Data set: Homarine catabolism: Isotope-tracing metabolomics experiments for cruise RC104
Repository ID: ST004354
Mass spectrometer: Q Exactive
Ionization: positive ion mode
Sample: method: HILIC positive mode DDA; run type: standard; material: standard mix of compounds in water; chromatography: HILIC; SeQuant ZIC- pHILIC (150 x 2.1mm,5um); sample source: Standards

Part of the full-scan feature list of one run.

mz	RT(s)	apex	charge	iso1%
74.531	1119	1.3e4	-	-
83.039	1119	1.0e4	-	-
96.053	1119	9.2e3	-	-
142.048	1120	1.8e4	-	-
201.030	1120	1.1e4	-	-
255.962	1120	9.3e3	-	-
91.030	1121	1.8e4	-	-
123.065	1121	1.6e4	-	-
143.081	1121	1.3e4	-	-
146.117	1121	1.3e4	-	-
237.001	1121	1.2e4	-	-
112.051	1121	1.2e4	-	-
62.982	1121	1.2e4	-	-
226.024	1121	9.7e3	-	-
224.987	1121	9.6e3	-	-
175.123	1121	8.4e3	-	-
73.065	1121	8.4e3	-	-
303.959	1121	7.5e3	-	-
77.043	1123	9.1e3	-	-
313.143	1124	1.2e4	-	-
663.861	1124	1.2e4	-	-
224.055	1124	8.4e3	-	-
294.979	1124	7.8e3	-	-
142.123	1124	7.7e3	-	-
243.206	1124	7.6e3	-	-
223.058	1124	7.3e3	-	-
105.074	1124	7.0e3	-	-
112.100	1126	1.2e4	-	-
200.034	1126	1.0e4	-	-
172.116	1126	1.0e4	-	-
127.017	1126	9.9e3	-	-
409.984	1126	7.5e3	-	-
142.048	1127	2.4e4	-	-
159.030	1127	1.4e4	-	-
176.025	1127	1.2e4	-	-
747.830	1127	1.2e4	-	-
274.274	1127	1.0e4	-	-
153.033	1127	6.7e3	-	-
115.059	1128	2.2e4	-	-
229.072	1128	1.1e4	-	-
